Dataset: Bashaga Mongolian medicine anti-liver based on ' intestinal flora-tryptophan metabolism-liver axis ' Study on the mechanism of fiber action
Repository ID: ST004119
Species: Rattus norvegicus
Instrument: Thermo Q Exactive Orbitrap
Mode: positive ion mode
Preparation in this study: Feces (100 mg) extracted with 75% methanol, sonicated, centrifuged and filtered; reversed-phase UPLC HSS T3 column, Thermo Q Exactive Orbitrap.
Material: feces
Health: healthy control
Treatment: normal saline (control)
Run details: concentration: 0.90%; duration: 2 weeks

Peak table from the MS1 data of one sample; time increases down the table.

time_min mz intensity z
7.21 466.3358 4.9e5 -
7.21 507.2315 4.5e5 -
7.21 326.3783 4.2e5 -
7.21 307.2266 2.7e5 -
7.21 714.3906 2.5e5 -
7.21 546.3572 2.2e5 -
7.21 374.3631 1.9e5 -
7.21 382.3176 1.8e5 -
7.21 428.3241 1.6e5 -
7.21 155.9931 1.5e5 -
7.21 672.4162 1.5e5 -
7.21 228.2325 1.4e5 -
7.21 317.2105 1.1e5 -
7.24 255.2320 2.1e6 -
7.24 421.3466 2.0e6 1
7.24 485.2495 6.8e5 1
7.24 381.3153 3.6e5 -
7.24 314.3420 2.5e5 -
7.24 273.2216 2.3e5 -
7.24 207.1747 2.2e5 -
7.24 895.4506 1.6e5 -
7.24 307.2634 1.3e5 -
7.24 382.2437 1.2e5 -
7.28 644.4218 2.2e6 1
7.28 237.2215 1.8e6 -
7.28 165.0913 1.6e6 -
7.28 267.1370 7.8e5 -
7.28 219.2110 7.5e5 -
7.28 296.6366 6.7e5 -
7.28 275.1230 6.3e5 -
7.28 333.2428 5.0e5 -
7.28 890.4957 4.5e5 1
7.28 551.2400 4.2e5 -
7.28 510.2129 4.1e5 -
7.28 649.3768 1.6e5 -
7.28 475.3045 1.4e5 -
7.28 121.0288 1.3e5 -
7.28 205.1590 1.3e5 -
7.32 683.5070 7.1e5 1
7.32 333.2041 6.2e5 -
7.32 504.3086 5.6e5 -
7.32 601.3124 3.7e5 -
7.32 445.3321 3.1e5 -
7.32 677.3719 2.5e5 -
7.32 193.1226 2.3e5 -
7.32 313.2377 2.2e5 -
7.32 515.3353 2.0e5 -
7.32 632.3622 1.4e5 -
7.32 109.5158 1.4e5 -
7.32 114.1282 1.3e5 -
7.35 257.2113 2.0e6 -
7.35 277.2165 1.7e6 -
7.35 746.4894 4.1e5 1
7.35 110.5223 3.2e5 -
7.35 407.2947 2.9e5 -
7.35 253.2165 2.2e5 -
7.35 465.2986 1.6e5 -
7.35 179.1070 1.3e5 -
7.35 309.3267 1.2e5 -
7.35 365.2679 1.2e5 -
7.35 181.9781 1.1e5 -
7.39 325.2377 7.2e5 -
7.39 728.4064 6.8e5 1
7.39 291.1957 6.5e5 -
7.39 275.2009 6.1e5 -
7.39 411.3629 4.8e5 -
7.39 663.3565 3.3e5 -
7.39 300.2537 2.9e5 -
7.39 331.1886 2.9e5 -
7.39 315.1937 2.3e5 -
7.39 487.3767 1.9e5 -
7.39 661.4052 1.8e5 -
7.39 733.3613 1.5e5 -
7.39 329.1578 1.2e5 -
7.39 304.3002 1.2e5 -
7.43 518.3224 1.5e6 1
7.43 641.4021 6.1e5 1
7.43 112.5201 4.1e5 -
7.43 309.2063 3.4e5 -
7.43 385.3468 3.3e5 -
7.43 138.0552 1.4e5 -
7.43 123.0492 1.4e5 -
7.43 155.0105 1.4e5 -
7.46 525.3557 5.6e5 -
7.46 491.2751 5.3e5 1
7.46 522.2831 3.2e5 -
7.46 112.5185 2.5e5 -
7.46 296.1457 2.3e5 -
7.50 443.3527 1.8e6 1
7.50 473.3266 5.9e5 -
7.50 349.2355 5.0e5 -
7.50 309.2427 3.8e5 -
7.50 162.0552 2.6e5 -
7.50 295.2636 2.5e5 -
7.50 344.2799 2.5e5 -
7.50 208.0607 2.3e5 -
7.50 481.3297 1.9e5 -
7.50 529.3427 1.3e5 -
7.50 437.3266 1.2e5 -
7.54 465.1655 1.6e6 1
